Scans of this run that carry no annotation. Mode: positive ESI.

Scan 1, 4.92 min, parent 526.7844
70.0669=0.082 / 72.0826=0.068 / 120.0824=1.000 / 121.0849=0.093 / 141.1045=0.092 / 166.0885=0.396 / 167.0919=0.046 / 169.0996=0.191 / 199.1109=0.226 / 200.1145=0.044 / 201.1254=0.052 / 217.1368=0.469 / 218.1402=0.070 / 219.1524=0.367 / 220.1562=0.059 / 227.1058=0.569 / 228.1084=0.068 / 245.1319=0.410 / 246.1362=0.070 / 247.1477=0.284 / 248.1498=0.056 / 265.1594=0.093 / 288.1756=0.055 / 296.1640=0.060 / 298.1742=0.051 / 316.1706=0.128 / 318.1861=0.135 / 326.1756=0.154 / 374.1774=0.132 / 415.2405=0.090 / 420.2359=0.041 / 443.2363=0.043 / 471.2319=0.163 / 472.2354=0.056 / 473.2456=0.054 / 491.2581=0.052

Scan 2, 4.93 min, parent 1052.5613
120.0825=0.059 / 217.1366=0.108 / 219.1525=0.044 / 227.1061=0.246 / 245.1319=0.118 / 247.1473=0.077 / 265.1586=0.055 / 316.1702=0.091 / 318.1860=0.099 / 326.1761=0.315 / 327.1798=0.053 / 415.2414=0.089 / 471.2314=0.172 / 472.2347=0.044 / 473.2464=0.078 / 491.2578=1.000 / 492.2613=0.277 / 493.2648=0.046 / 534.3164=0.099 / 542.3011=0.039 / 562.3108=0.178 / 563.3159=0.063 / 570.3017=0.197 / 571.3040=0.066 / 638.3281=0.059 / 641.3412=0.055 / 735.3829=0.903 / 736.3862=0.401 / 737.3887=0.094 / 788.4099=0.088 / 789.4137=0.044 / 806.4214=0.254 / 807.4244=0.123 / 887.4807=0.170 / 888.4836=0.092 / 1052.5620=0.726

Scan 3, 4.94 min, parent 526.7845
70.0677=0.090 / 72.0828=0.071 / 120.0826=1.000 / 121.0867=0.121 / 141.1047=0.079 / 166.0877=0.361 / 167.0913=0.042 / 169.0998=0.177 / 199.1107=0.271 / 201.1263=0.047 / 217.1373=0.464 / 218.1387=0.041 / 219.1524=0.413 / 220.1547=0.071 / 227.1060=0.520 / 228.1095=0.058 / 245.1322=0.386 / 246.1339=0.062 / 247.1471=0.281 / 248.1494=0.045 / 265.1588=0.101 / 288.1751=0.054 / 296.1641=0.048 / 298.1718=0.053 / 300.1752=0.036 / 316.1704=0.130 / 318.1862=0.156 / 321.1995=0.038 / 326.1761=0.141 / 374.1768=0.094 / 415.2385=0.091 / 443.2365=0.039 / 471.2303=0.123 / 472.2351=0.036 / 473.2437=0.052 / 491.2634=0.041

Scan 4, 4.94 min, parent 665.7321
70.0670=0.215 / 86.0979=0.609 / 101.0721=0.352 / 118.0872=0.166 / 136.0774=1.000 / 169.1365=0.398 / 181.0991=0.104 / 183.1531=0.403 / 197.1317=0.336 / 211.1466=0.322 / 212.1057=0.101 / 213.0923=0.108 / 230.1176=0.237 / 231.1739=0.905 / 232.1780=0.124 / 241.0862=0.153 / 249.1637=0.919 / 250.1665=0.121 / 258.1126=0.624 / 259.1142=0.109 / 277.1591=0.543 / 292.1336=0.469 / 310.2203=0.196 / 338.1372=0.099 / 342.2462=0.234 / 355.1695=0.136 / 367.2438=0.095 / 405.2195=0.878 / 406.2239=0.180 / 421.1759=0.226 / 506.2711=0.094 / 510.8092=0.182 / 534.2653=0.489 / 535.2659=0.156 / 622.0380=0.396 / 655.3842=0.123

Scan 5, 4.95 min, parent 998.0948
101.0726=0.126 / 136.0777=0.126 / 183.1517=0.060 / 197.1317=0.093 / 211.1474=0.108 / 230.1174=0.094 / 231.1730=0.114 / 249.1632=0.273 / 258.1124=0.421 / 277.1584=0.196 / 292.1326=0.134 / 310.2177=0.065 / 324.2344=0.099 / 405.2194=0.516 / 406.2216=0.129 / 421.1780=0.129 / 441.3136=0.310 / 442.3174=0.080 / 506.2681=0.100 / 534.2646=0.599 / 535.2669=0.147 / 615.8807=0.080 / 730.3904=0.120 / 730.9652=0.175 / 731.4655=0.122 / 731.9658=0.070 / 843.4709=0.193 / 844.4777=0.090 / 882.5102=0.151 / 883.0108=0.138 / 883.5120=0.101 / 900.4977=0.092 / 939.0504=0.086 / 939.5524=0.117 / 940.0543=0.071 / 998.0944=1.000

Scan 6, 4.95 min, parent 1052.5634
120.0816=0.069 / 217.1375=0.127 / 219.1511=0.047 / 227.1056=0.268 / 245.1310=0.107 / 247.1472=0.077 / 265.1596=0.063 / 288.1747=0.048 / 316.1700=0.088 / 318.1856=0.110 / 326.1760=0.375 / 327.1792=0.050 / 415.2401=0.086 / 471.2312=0.192 / 473.2450=0.084 / 491.2581=1.000 / 492.2625=0.257 / 493.2600=0.049 / 534.3161=0.089 / 535.3183=0.054 / 542.2988=0.052 / 562.3134=0.203 / 563.3129=0.063 / 570.3005=0.198 / 571.3039=0.067 / 638.3306=0.068 / 641.3409=0.052 / 735.3829=0.798 / 736.3866=0.375 / 737.3903=0.081 / 788.4148=0.080 / 806.4180=0.181 / 807.4260=0.116 / 887.4788=0.153 / 888.4814=0.089 / 1052.5601=0.571

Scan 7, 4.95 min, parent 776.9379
166.0562=0.295 / 197.1328=0.157 / 199.1096=0.417 / 200.1424=0.341 / 227.1054=1.000 / 228.1095=0.124 / 228.1369=0.163 / 242.1518=0.120 / 245.1350=0.123 / 249.1292=0.150 / 265.1260=0.253 / 296.2011=0.176 / 297.1919=0.168 / 298.1799=0.367 / 326.1736=0.502 / 327.1772=0.131 / 338.1405=0.089 / 342.1862=0.358 / 345.7149=0.136 / 397.2505=0.523 / 398.2532=0.106 / 427.2744=0.118 / 455.2722=0.272 / 456.2752=0.113 / 472.2939=0.101 / 475.2281=0.555 / 475.7936=0.111 / 476.2336=0.132 / 477.2293=0.107 / 491.2269=0.208 / 496.3212=0.598 / 497.3212=0.152 / 555.3359=0.117 / 583.3334=0.806 / 584.3353=0.200 / 638.3649=0.157

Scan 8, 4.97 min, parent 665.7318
70.0675=0.153 / 86.0985=0.339 / 101.0736=0.196 / 110.0737=0.098 / 118.0882=0.099 / 136.0769=0.527 / 137.0818=0.115 / 159.0932=0.128 / 169.1366=0.203 / 181.0982=0.082 / 183.1522=0.248 / 197.1333=0.119 / 199.1474=0.073 / 211.1467=0.180 / 230.1185=0.117 / 231.1740=0.363 / 246.1313=0.076 / 249.1633=0.404 / 251.1519=0.097 / 258.1111=0.304 / 274.1270=0.076 / 277.1590=0.173 / 292.1349=0.261 / 324.2368=0.075 / 405.2209=0.291 / 406.2194=0.081 / 421.1761=0.084 / 455.2722=0.074 / 506.2712=0.087 / 534.2656=0.218 / 535.2631=0.094 / 540.0123=0.090 / 622.0381=1.000 / 623.0376=0.112 / 631.3154=0.079 / 655.3801=0.079

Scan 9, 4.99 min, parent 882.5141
169.1364=0.113 / 197.1315=0.191 / 199.1100=0.189 / 227.1057=0.629 / 230.1163=0.412 / 231.1741=0.103 / 296.2022=0.398 / 298.1820=0.165 / 326.1760=0.478 / 327.1762=0.120 / 331.1675=0.351 / 342.1875=0.151 / 395.2722=0.266 / 397.2519=0.139 / 430.2363=0.136 / 455.2718=0.214 / 457.2731=0.827 / 458.2761=0.248 / 472.3000=0.085 / 486.2805=0.088 / 496.3217=0.149 / 527.2930=0.141 / 555.3375=0.104 / 583.3344=0.803 / 584.3362=0.284 / 585.3373=0.128 / 608.3516=0.128 / 626.3592=0.390 / 627.3640=0.098 / 682.4006=0.112 / 707.4214=0.376 / 708.4194=0.180 / 725.4301=1.000 / 726.4328=0.421 / 727.4349=0.097 / 809.4337=0.159

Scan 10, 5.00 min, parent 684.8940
86.0979=0.111 / 104.0539=0.073 / 120.0827=0.097 / 133.0325=0.075 / 150.0601=0.378 / 169.1359=0.057 / 185.1676=0.632 / 186.1701=0.102 / 195.1146=0.053 / 199.1096=0.288 / 213.1628=1.000 / 214.1665=0.127 / 227.1061=0.586 / 228.1089=0.130 / 245.1326=0.106 / 249.1316=0.262 / 312.2336=0.195 / 326.1753=0.257 / 327.1778=0.057 / 342.1858=0.236 / 343.1909=0.053 / 358.2164=0.057 / 375.2437=0.053 / 427.2781=0.143 / 455.2704=0.312 / 456.2788=0.110 / 472.2991=0.158 / 475.2307=0.278 / 476.2293=0.089 / 486.2798=0.117 / 555.3412=0.144 / 583.3342=0.626 / 584.3318=0.271 / 622.0413=0.078 / 653.4132=0.091 / 682.4002=0.121

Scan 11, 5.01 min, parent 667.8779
86.0990=0.122 / 132.0844=0.054 / 132.1027=0.064 / 136.0769=0.193 / 150.0614=0.070 / 159.0941=0.356 / 160.0978=0.067 / 181.1015=0.055 / 183.1511=0.103 / 187.0900=0.051 / 197.1322=0.047 / 199.1834=0.128 / 211.1468=0.148 / 223.1597=0.202 / 227.1079=0.084 / 227.1779=0.062 / 230.1187=0.063 / 246.1282=0.149 / 251.1544=0.183 / 274.1210=0.116 / 280.1808=0.051 / 284.1760=0.059 / 292.1304=0.110 / 296.2036=0.046 / 319.1147=0.109 / 324.2301=0.070 / 336.1414=0.059 / 421.1783=0.047 / 421.2881=0.118 / 452.2930=0.060 / 455.2736=0.068 / 461.2895=0.198 / 583.3439=0.043 / 622.0386=1.000 / 623.0403=0.147 / 647.3377=0.043

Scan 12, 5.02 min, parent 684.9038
72.0832=0.146 / 86.0993=0.098 / 101.0710=0.080 / 104.0556=0.106 / 120.0846=0.120 / 150.0621=0.403 / 185.1704=0.668 / 199.1131=0.337 / 213.1652=1.000 / 214.1681=0.084 / 217.1407=0.137 / 227.1101=0.897 / 228.1134=0.093 / 245.1333=0.157 / 249.1334=0.251 / 263.1494=0.144 / 312.2359=0.191 / 314.1969=0.112 / 326.1809=0.319 / 342.1913=0.430 / 343.1938=0.109 / 358.2215=0.157 / 427.2799=0.168 / 455.2783=0.412 / 456.2816=0.208 / 472.3073=0.160 / 473.3092=0.095 / 475.2334=0.414 / 476.2390=0.122 / 486.2924=0.160 / 554.3609=0.087 / 555.3492=0.154 / 583.3444=0.793 / 584.3467=0.492 / 622.0474=0.153 / 682.4087=0.116

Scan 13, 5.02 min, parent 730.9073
70.0678=0.078 / 86.0986=0.129 / 110.0738=0.223 / 155.0979=0.067 / 156.0801=0.149 / 159.0953=0.086 / 173.1335=1.000 / 174.1362=0.108 / 183.1547=0.163 / 187.1492=0.445 / 199.1128=0.067 / 200.1446=0.133 / 201.1290=0.417 / 211.1513=0.158 / 215.1469=0.172 / 223.1605=0.081 / 227.1099=0.113 / 235.1272=0.076 / 251.1561=0.062 / 253.1380=0.236 / 266.1363=0.124 / 284.1696=0.211 / 302.1778=0.131 / 342.1900=0.098 / 344.1933=0.200 / 363.1879=0.078 / 364.1709=0.071 / 397.2566=0.081 / 455.2776=0.195 / 518.2626=0.124 / 583.3426=0.184 / 584.3391=0.071 / 638.3637=0.059 / 649.3085=0.061 / 687.3597=0.075 / 728.7429=0.073

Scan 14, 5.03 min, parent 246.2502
70.0687=0.034 / 88.0779=0.135 / 106.0899=0.118 / 184.2086=0.031 / 202.2236=0.045 / 228.2380=0.173 / 229.2407=0.041 / 246.2495=1.000

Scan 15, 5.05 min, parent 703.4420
70.0685=0.206 / 86.1000=0.845 / 118.0903=0.149 / 136.0802=1.000 / 169.1391=0.274 / 181.1036=0.352 / 183.1552=0.261 / 197.1357=0.195 / 199.1876=0.854 / 200.1899=0.111 / 211.1512=0.215 / 227.1836=0.933 / 228.1859=0.112 / 230.1217=0.124 / 231.1782=0.935 / 232.1818=0.132 / 249.1688=0.102 / 258.1181=0.347 / 275.1136=0.111 / 292.1400=0.902 / 293.1431=0.141 / 310.2231=0.109 / 390.2527=0.286 / 404.1598=0.101 / 405.2294=0.189 / 407.2815=0.154 / 421.1871=0.554 / 422.1906=0.135 / 510.8227=0.110 / 518.3179=0.261 / 534.2757=0.209 / 619.3691=0.113 / 647.3642=0.544 / 648.3668=0.227 / 654.3961=0.121 / 683.4240=0.154

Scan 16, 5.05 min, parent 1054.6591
136.0804=0.152 / 199.1877=0.116 / 211.1517=0.069 / 227.1836=0.222 / 231.1784=0.060 / 258.1175=0.103 / 292.1395=0.235 / 324.2402=0.053 / 390.2534=0.127 / 405.2281=0.063 / 407.2809=0.074 / 421.1877=0.242 / 422.1911=0.053 / 441.3234=0.218 / 442.3260=0.052 / 518.3162=0.171 / 519.3177=0.054 / 534.2755=0.132 / 619.3674=0.097 / 647.3638=0.485 / 648.3674=0.179 / 730.9791=0.076 / 731.4810=0.064 / 843.4928=0.096 / 898.5839=0.051 / 939.0715=0.116 / 939.5727=0.127 / 940.0747=0.071 / 941.0694=0.064 / 941.5697=0.065 / 956.5795=0.123 / 957.5828=0.060 / 995.6173=0.087 / 996.1163=0.096 / 996.6173=0.062 / 1054.6595=1.000

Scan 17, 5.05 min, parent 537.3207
70.0685=0.074 / 84.0487=0.066 / 86.1002=0.316 / 101.0748=0.054 / 136.0804=1.000 / 137.0825=0.077 / 147.0491=0.080 / 169.1398=0.187 / 181.1037=0.220 / 197.1343=0.043 / 199.1872=0.295 / 200.1900=0.054 / 227.1843=0.276 / 230.1196=0.049 / 241.0903=0.047 / 249.1690=0.075 / 258.1186=0.055 / 275.1108=0.057 / 292.1386=0.229 / 293.1405=0.043 / 358.2093=0.046 / 390.2531=0.053 / 405.2311=0.041 / 421.1856=0.083 / 457.7487=0.060 / 507.2837=0.053 / 514.2896=0.077 / 514.7896=0.056 / 515.7969=0.059 / 518.3126=0.064 / 522.8085=0.043

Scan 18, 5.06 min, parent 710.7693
86.1000=0.707 / 118.0906=0.116 / 136.0804=0.939 / 169.1400=0.165 / 181.1041=0.229 / 183.1553=0.216 / 197.1355=0.125 / 199.1871=1.000 / 200.1899=0.099 / 211.1510=0.174 / 227.1836=0.591 / 228.1864=0.096 / 231.1783=0.538 / 249.1683=0.104 / 258.1174=0.150 / 292.1395=0.571 / 324.2392=0.095 / 365.2065=0.178 / 390.2535=0.141 / 393.2500=0.097 / 421.1875=0.257 / 478.2935=0.114 / 518.3149=0.107 / 534.2759=0.115 / 647.3632=0.270 / 648.3664=0.090 / 688.4362=0.096

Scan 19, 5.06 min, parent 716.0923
86.0999=0.359 / 110.0751=0.154 / 136.0812=0.519 / 159.0972=0.205 / 181.1028=0.101 / 183.1559=0.236 / 188.0775=0.572 / 199.1888=0.476 / 205.1040=0.533 / 211.1514=0.269 / 216.1060=0.172 / 223.1638=0.115 / 227.1834=0.268 / 231.1764=0.117 / 242.1587=0.238 / 251.1600=0.129 / 292.1388=0.792 / 293.1424=0.131 / 324.2390=0.115 / 347.1974=0.216 / 365.2064=1.000 / 366.2090=0.185 / 393.2508=0.426 / 393.7540=0.209 / 402.1909=0.222 / 420.2036=0.167 / 449.7952=0.117 / 450.2956=0.147 / 452.3026=0.161 / 478.2951=0.772 / 479.2968=0.236 / 506.3419=0.127 / 575.3500=0.112 / 688.4393=0.639 / 689.4435=0.265 / 716.0920=0.281

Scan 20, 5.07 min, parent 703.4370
70.0682=0.214 / 86.0992=0.864 / 118.0898=0.173 / 136.0793=1.000 / 169.1378=0.256 / 181.1021=0.362 / 183.1549=0.305 / 197.1335=0.223 / 199.1861=0.854 / 211.1502=0.213 / 227.1111=0.107 / 227.1823=0.855 / 228.1857=0.121 / 230.1204=0.110 / 231.1767=0.869 / 232.1801=0.095 / 249.1667=0.101 / 258.1155=0.325 / 275.1108=0.113 / 277.1642=0.098 / 292.1382=0.826 / 293.1412=0.124 / 310.2220=0.129 / 390.2505=0.207 / 405.2261=0.140 / 407.2769=0.125 / 421.1844=0.510 / 422.1863=0.132 / 510.8190=0.114 / 518.3120=0.216 / 534.2714=0.163 / 583.3411=0.135 / 647.3577=0.453 / 648.3629=0.177 / 654.3918=0.098 / 683.4197=0.175

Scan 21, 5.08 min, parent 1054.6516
136.0796=0.232 / 181.1020=0.077 / 183.1548=0.065 / 199.1863=0.181 / 211.1497=0.112 / 227.1816=0.370 / 231.1765=0.085 / 258.1154=0.183 / 292.1373=0.391 / 324.2373=0.093 / 390.2498=0.179 / 405.2260=0.124 / 407.2773=0.101 / 421.1845=0.335 / 422.1875=0.068 / 441.3200=0.334 / 442.3232=0.081 / 518.3110=0.224 / 519.3135=0.073 / 534.2711=0.175 / 619.3617=0.140 / 647.3587=0.701 / 648.3619=0.204 / 730.9750=0.099 / 731.4771=0.068 / 843.4856=0.120 / 939.0673=0.116 / 939.5676=0.135 / 940.0682=0.088 / 941.0641=0.068 / 941.5639=0.074 / 956.5729=0.169 / 957.5793=0.086 / 995.6072=0.097 / 996.1105=0.111 / 1054.6506=1.000

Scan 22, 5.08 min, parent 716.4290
86.0991=0.274 / 110.0738=0.158 / 136.0784=0.156 / 159.0955=0.180 / 183.1538=0.147 / 188.0766=0.316 / 199.1868=0.262 / 205.1027=0.487 / 211.1491=0.243 / 216.1042=0.105 / 223.1623=0.093 / 227.1832=0.124 / 242.1557=0.147 / 246.1289=0.088 / 251.1604=0.123 / 274.1268=0.094 / 292.1365=0.627 / 293.1393=0.148 / 347.1933=0.187 / 365.2044=1.000 / 366.2076=0.170 / 393.2493=0.374 / 393.7513=0.135 / 402.1870=0.169 / 403.1730=0.083 / 420.2012=0.145 / 421.2918=0.085 / 450.2928=0.139 / 452.3033=0.105 / 478.2912=0.539 / 479.2942=0.176 / 506.8357=0.082 / 570.3657=0.098 / 688.4332=0.524 / 689.4335=0.255 / 716.4231=0.086

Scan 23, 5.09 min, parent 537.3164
70.0682=0.188 / 84.0479=0.090 / 86.0995=0.364 / 101.0740=0.101 / 119.0544=0.067 / 136.0798=1.000 / 137.0799=0.069 / 159.0973=0.140 / 167.0911=0.069 / 169.1374=0.111 / 181.1014=0.156 / 183.1555=0.286 / 188.0769=0.184 / 197.1349=0.086 / 199.1860=0.228 / 200.1876=0.060 / 205.1067=0.095 / 211.1510=0.159 / 227.1806=0.264 / 230.1168=0.068 / 241.0939=0.069 / 242.1570=0.071 / 249.1663=0.179 / 277.1734=0.069 / 292.1364=0.274 / 293.1430=0.065 / 306.2338=0.078 / 309.6735=0.061 / 324.2391=0.078 / 390.2540=0.079 / 409.2135=0.065 / 421.1868=0.064 / 457.7433=0.069 / 507.2824=0.084 / 514.2821=0.087 / 522.8019=0.065

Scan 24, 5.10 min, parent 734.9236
70.0674=0.080 / 120.0834=0.125 / 166.0916=0.114 / 199.1134=0.392 / 201.1294=0.053 / 217.1398=0.125 / 227.1088=1.000 / 228.1123=0.140 / 229.1234=0.044 / 245.1358=0.090 / 253.1734=0.086 / 265.1621=0.263 / 266.1662=0.059 / 298.1828=0.094 / 326.1792=0.326 / 327.1857=0.081 / 353.7326=0.048 / 367.7307=0.069 / 400.2491=0.076 / 416.2594=0.157 / 416.7596=0.088 / 471.2373=0.101 / 473.2562=0.070 / 489.7970=0.077 / 491.2656=0.332 / 492.2647=0.131 / 538.3228=0.061 / 564.3475=0.065 / 602.8494=0.097 / 603.3430=0.073 / 635.4221=0.095 / 652.3843=0.052 / 663.4164=0.195 / 664.4214=0.077 / 706.4613=0.103 / 707.4631=0.055

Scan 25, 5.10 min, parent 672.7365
84.0464=0.085 / 86.0984=0.201 / 101.0744=0.070 / 110.0752=0.151 / 128.1098=0.059 / 130.0538=0.560 / 131.0558=0.060 / 147.0793=1.000 / 148.0836=0.070 / 173.1335=0.845 / 174.1359=0.096 / 183.1537=0.269 / 187.1493=0.478 / 188.1478=0.071 / 201.1289=0.647 / 211.1520=0.320 / 215.1427=0.125 / 243.1392=0.165 / 256.1707=0.085 / 257.1599=0.085 / 260.1674=0.464 / 261.1707=0.077 / 284.1703=0.323 / 298.1896=0.073 / 302.1805=0.393 / 316.1943=0.090 / 324.2322=0.138 / 344.1616=0.062 / 397.2545=0.175 / 431.2273=0.101 / 461.3042=0.075 / 470.3044=0.127 / 498.3041=0.116 / 534.3635=0.065 / 603.3264=0.065 / 607.3428=0.066

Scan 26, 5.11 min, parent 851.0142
70.0684=0.112 / 86.0987=0.125 / 169.1384=0.642 / 170.1396=0.086 / 183.1534=0.221 / 197.1335=0.205 / 200.1442=0.102 / 211.1499=0.314 / 231.1763=0.576 / 232.1793=0.078 / 324.2357=0.156 / 338.1438=0.541 / 339.1459=0.078 / 367.2426=0.082 / 409.2203=0.620 / 410.2224=0.139 / 437.2152=1.000 / 438.2190=0.281 / 441.3188=0.461 / 442.3217=0.079 / 461.2835=0.109 / 510.8175=0.071 / 550.3019=0.351 / 551.3078=0.154 / 583.3392=0.098 / 607.3263=0.255 / 615.8931=0.122 / 616.8652=0.075 / 630.8567=0.124 / 631.3632=0.087 / 679.3860=0.089 / 711.4130=0.091 / 730.9749=0.075 / 731.4757=0.077 / 735.9340=0.118 / 736.4337=0.115

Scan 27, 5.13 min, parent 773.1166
150.0624=0.298 / 155.1214=0.124 / 169.1376=0.095 / 183.1173=0.118 / 197.1337=0.096 / 199.1130=0.284 / 200.1444=1.000 / 201.1480=0.119 / 217.1400=0.107 / 227.1085=0.633 / 228.1398=0.371 / 245.1356=0.178 / 249.1341=0.293 / 296.2058=0.090 / 308.2052=0.141 / 326.1807=0.304 / 342.1905=0.346 / 358.2209=0.093 / 368.2162=0.115 / 405.2234=0.100 / 409.2542=0.117 / 427.2827=0.140 / 455.2789=0.400 / 456.2813=0.102 / 467.2880=0.134 / 472.3042=0.181 / 475.2357=0.374 / 476.2395=0.097 / 486.2843=0.145 / 537.3184=0.123 / 555.3470=0.148 / 583.3407=0.922 / 584.3411=0.301 / 620.3560=0.155 / 638.3684=0.411 / 639.3710=0.148

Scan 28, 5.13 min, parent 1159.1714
199.1141=0.058 / 227.1089=0.272 / 249.1334=0.068 / 298.1852=0.039 / 308.2058=0.049 / 326.1802=0.300 / 327.1835=0.049 / 342.1908=0.065 / 409.2558=0.037 / 455.2776=0.097 / 472.3055=0.046 / 475.2353=1.000 / 476.2382=0.216 / 477.2364=0.076 / 537.3212=0.037 / 583.3407=0.356 / 584.3426=0.113 / 585.2838=0.039 / 603.2984=0.092 / 638.3695=0.096 / 639.3766=0.035 / 682.4120=0.038 / 764.4519=0.038 / 809.4421=0.061 / 865.5024=0.119 / 866.5040=0.052 / 908.5140=0.086 / 909.5150=0.039 / 933.5678=0.043 / 1032.6388=0.123 / 1033.6407=0.074 / 1057.5690=0.584 / 1058.5719=0.329 / 1059.5720=0.134 / 1060.5719=0.038 / 1156.6377=0.047

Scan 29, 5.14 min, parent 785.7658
70.0684=0.055 / 86.0986=0.091 / 141.1060=0.086 / 155.1223=0.131 / 183.1180=0.124 / 183.1550=0.133 / 200.1446=1.000 / 201.1474=0.130 / 211.1500=0.073 / 227.1112=0.045 / 228.1402=0.216 / 308.2051=0.053 / 312.1988=0.037 / 326.1812=0.040 / 409.2600=0.045 / 475.2387=0.070 / 537.3134=0.037 / 540.2778=0.045 / 548.2643=0.056 / 583.3423=0.041 / 627.0134=0.038 / 627.3422=0.052 / 638.3712=0.088 / 639.3724=0.039 / 677.3679=0.065 / 677.7031=0.063 / 678.0384=0.051 / 709.7195=0.633 / 710.0545=0.765 / 710.3888=0.527 / 710.7229=0.300 / 711.0585=0.118 / 711.4000=0.054 / 711.7214=0.048 / 712.0511=0.048 / 712.3918=0.037

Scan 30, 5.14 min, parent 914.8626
150.0630=0.166 / 199.1128=0.188 / 226.1246=0.268 / 227.1082=0.784 / 249.1338=0.274 / 296.2045=0.230 / 298.1841=0.145 / 326.1795=0.598 / 340.1700=0.488 / 342.1906=0.339 / 395.2747=0.123 / 425.2610=0.160 / 453.2567=0.588 / 454.2572=0.174 / 455.2769=0.346 / 472.3060=0.137 / 475.2360=1.000 / 476.2389=0.212 / 486.2835=0.120 / 537.3165=0.146 / 540.2936=0.176 / 545.8138=0.123 / 555.3445=0.165 / 583.3411=0.999 / 584.3429=0.319 / 585.3415=0.113 / 625.3878=0.131 / 635.3696=0.235 / 636.3619=0.232 / 638.3664=0.374 / 639.3696=0.123 / 653.3786=0.886 / 654.3815=0.282 / 809.4422=0.203 / 834.4976=0.152 / 908.5137=0.214

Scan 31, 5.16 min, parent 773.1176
120.0843=0.115 / 150.0622=0.278 / 155.1224=0.109 / 169.1373=0.104 / 183.1178=0.168 / 197.1346=0.119 / 199.1126=0.239 / 200.1450=1.000 / 201.1470=0.124 / 217.1402=0.106 / 227.1088=0.657 / 228.1399=0.330 / 245.1337=0.153 / 249.1339=0.248 / 308.2041=0.140 / 326.1805=0.283 / 342.1909=0.359 / 343.1959=0.096 / 358.2226=0.094 / 359.2133=0.094 / 368.2158=0.094 / 409.2572=0.156 / 427.2839=0.167 / 455.2786=0.374 / 467.2870=0.141 / 472.3056=0.197 / 475.2370=0.403 / 476.2373=0.111 / 486.2864=0.130 / 537.3152=0.137 / 555.3467=0.142 / 583.3404=0.878 / 584.3449=0.340 / 620.3603=0.152 / 638.3685=0.368 / 639.3705=0.133

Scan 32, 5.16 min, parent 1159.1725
199.1127=0.062 / 227.1085=0.313 / 249.1333=0.072 / 298.1845=0.040 / 308.2046=0.048 / 326.1808=0.327 / 327.1833=0.045 / 342.1905=0.059 / 409.2531=0.037 / 455.2772=0.088 / 472.3069=0.043 / 475.2356=1.000 / 476.2392=0.227 / 477.2371=0.082 / 537.3203=0.038 / 555.3445=0.041 / 583.3412=0.363 / 584.3431=0.119 / 585.2891=0.040 / 603.2983=0.106 / 638.3693=0.108 / 682.4131=0.038 / 764.4477=0.049 / 809.4388=0.062 / 865.5015=0.120 / 866.5095=0.050 / 908.5118=0.083 / 909.5179=0.037 / 933.5709=0.047 / 1032.6371=0.147 / 1033.6410=0.081 / 1057.5699=0.621 / 1058.5736=0.326 / 1059.5721=0.126 / 1060.5771=0.047 / 1156.6383=0.050

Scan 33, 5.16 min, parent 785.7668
70.0679=0.060 / 86.0998=0.073 / 141.1067=0.091 / 150.0625=0.051 / 155.1227=0.199 / 183.1165=0.122 / 183.1537=0.129 / 195.1185=0.065 / 200.1445=1.000 / 201.1486=0.113 / 211.1514=0.122 / 217.1384=0.047 / 227.1098=0.093 / 228.1399=0.245 / 308.2045=0.060 / 326.1744=0.046 / 475.2395=0.064 / 540.2724=0.059 / 540.7791=0.044 / 541.2814=0.060 / 548.2643=0.062 / 548.7675=0.051 / 583.3405=0.054 / 620.3598=0.070 / 627.0112=0.081 / 627.3456=0.046 / 638.3711=0.110 / 666.3641=0.046 / 677.3615=0.043 / 677.7056=0.065 / 709.7208=0.612 / 710.0544=0.760 / 710.3876=0.550 / 710.7252=0.308 / 711.0516=0.131 / 711.3879=0.070

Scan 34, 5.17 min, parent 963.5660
86.0992=0.397 / 136.0793=0.614 / 169.1387=0.521 / 183.1537=0.366 / 197.1338=0.484 / 211.1498=0.330 / 231.1769=1.000 / 258.1152=0.436 / 292.1379=0.443 / 299.2172=0.552 / 310.2224=0.272 / 421.1846=0.313 / 441.3197=0.561 / 510.8205=0.200 / 547.8575=0.183 / 559.3467=0.208 / 615.8860=0.302 / 616.3920=0.264 / 619.6865=0.196 / 657.0482=0.215 / 711.4083=0.263 / 730.9737=0.471 / 731.4743=0.368 / 797.1072=0.254 / 797.4410=0.413 / 797.7781=0.253 / 798.4453=0.430 / 798.9461=0.363 / 799.4462=0.218 / 871.9785=0.390 / 872.4808=0.427 / 872.9860=0.295 / 921.5591=0.284 / 928.5226=0.657 / 929.0253=0.636 / 929.5272=0.417

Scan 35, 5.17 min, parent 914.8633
150.0622=0.149 / 173.1333=0.136 / 197.1331=0.178 / 199.1140=0.152 / 223.1618=0.112 / 226.1244=0.252 / 227.1087=0.669 / 249.1337=0.256 / 251.1575=0.132 / 296.2058=0.179 / 298.1850=0.133 / 326.1806=0.471 / 327.1784=0.098 / 340.1719=0.275 / 342.1921=0.212 / 425.2608=0.132 / 453.2612=0.453 / 454.2602=0.168 / 455.2766=0.334 / 475.2368=1.000 / 476.2383=0.229 / 537.3152=0.137 / 540.2933=0.199 / 545.8120=0.133 / 583.3409=0.801 / 584.3467=0.282 / 635.3735=0.239 / 636.3616=0.143 / 638.3646=0.302 / 639.3754=0.112 / 653.3797=0.739 / 654.3853=0.187 / 809.4430=0.179 / 834.5015=0.143 / 908.5101=0.175 / 909.5214=0.098

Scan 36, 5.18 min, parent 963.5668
86.0994=0.375 / 120.0845=0.243 / 136.0793=0.868 / 169.1386=0.654 / 183.1538=0.388 / 197.1346=0.512 / 211.1495=0.369 / 231.1771=1.000 / 258.1149=0.379 / 292.1373=0.410 / 299.2167=0.563 / 310.2206=0.234 / 324.2373=0.220 / 421.1851=0.338 / 441.3196=0.535 / 461.2823=0.205 / 510.8177=0.190 / 559.3422=0.266 / 615.8900=0.317 / 616.3904=0.224 / 711.4085=0.239 / 730.9779=0.390 / 731.4742=0.349 / 797.1071=0.244 / 797.4371=0.278 / 797.7789=0.260 / 798.4451=0.445 / 798.9465=0.281 / 799.4481=0.201 / 871.9828=0.432 / 872.4829=0.373 / 872.9855=0.266 / 921.5610=0.222 / 928.5249=0.625 / 929.0267=0.665 / 929.5297=0.413

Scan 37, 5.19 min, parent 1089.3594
120.0840=0.146 / 187.1121=0.130 / 187.1488=0.172 / 195.1194=0.086 / 212.1475=0.122 / 215.1443=0.122 / 226.1256=0.071 / 231.1788=0.059 / 295.1443=0.057 / 295.1841=0.079 / 296.1673=0.059 / 323.1797=0.295 / 324.1835=0.074 / 341.1901=0.069 / 367.2432=0.069 / 377.2237=0.058 / 392.2051=0.461 / 393.2046=0.104 / 394.2185=0.082 / 395.2405=0.118 / 410.2150=0.303 / 411.2226=0.069 / 428.2275=0.093 / 463.2822=0.059 / 481.2937=0.100 / 491.2763=0.350 / 492.2779=0.081 / 509.2871=0.078 / 526.2863=0.138 / 527.2994=0.156 / 543.3279=0.105 / 640.3864=1.000 / 641.3880=0.367 / 673.3563=0.109 / 674.3618=0.059 / 787.4681=0.084

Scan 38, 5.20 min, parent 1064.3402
86.0985=0.022 / 120.0837=0.040 / 173.1329=0.099 / 201.1295=0.059 / 244.1363=0.256 / 245.1366=0.052 / 252.1371=0.020 / 284.1672=0.032 / 296.1712=0.021 / 302.1789=0.057 / 341.1918=1.000 / 342.1952=0.211 / 343.1979=0.021 / 367.2422=0.024 / 395.2393=0.029 / 488.2630=0.045 / 489.2670=0.024 / 526.2852=0.069 / 527.2903=0.030 / 640.3939=0.023 / 645.3724=0.022 / 673.3569=0.027

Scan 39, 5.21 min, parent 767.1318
70.0686=0.152 / 120.0848=0.135 / 136.0786=0.100 / 155.1223=0.158 / 169.1407=0.107 / 197.1343=0.127 / 199.1133=0.288 / 200.1445=1.000 / 201.1429=0.106 / 227.1097=0.593 / 228.1402=0.396 / 231.1771=0.263 / 245.1343=0.128 / 308.2041=0.171 / 326.1807=0.332 / 342.1922=0.281 / 358.2221=0.122 / 368.2131=0.142 / 405.2273=0.107 / 409.2584=0.123 / 427.2855=0.132 / 455.2796=0.379 / 456.2797=0.118 / 457.2785=0.351 / 458.2852=0.141 / 467.2888=0.174 / 472.3065=0.117 / 486.2828=0.169 / 537.3080=0.134 / 555.3445=0.173 / 583.3405=0.890 / 584.3470=0.345 / 620.3599=0.133 / 638.3688=0.445 / 639.3698=0.118 / 682.4165=0.108

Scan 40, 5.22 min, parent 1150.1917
199.1115=0.061 / 227.1099=0.323 / 231.1759=0.067 / 308.2027=0.052 / 326.1807=0.345 / 327.1825=0.056 / 342.1893=0.073 / 409.2211=0.036 / 409.2560=0.038 / 439.2661=0.043 / 455.2788=0.084 / 457.2780=1.000 / 458.2815=0.245 / 459.2852=0.053 / 472.3018=0.050 / 537.3184=0.041 / 567.3283=0.048 / 583.3414=0.367 / 584.3426=0.122 / 585.3420=0.156 / 586.3397=0.044 / 638.3704=0.098 / 639.3737=0.040 / 682.4130=0.049 / 764.4511=0.053 / 809.4458=0.066 / 865.5027=0.117 / 866.5087=0.053 / 908.5087=0.089 / 909.5159=0.053 / 933.5637=0.041 / 1032.6357=0.130 / 1033.6476=0.058 / 1039.6107=0.547 / 1040.6144=0.308 / 1041.6183=0.091

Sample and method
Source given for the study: food metagenome
Acquired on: maXis
Method: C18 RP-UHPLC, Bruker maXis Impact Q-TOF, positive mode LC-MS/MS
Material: food and beverage
Extract: ethanol
Title: Global Foodomics dataset 3500
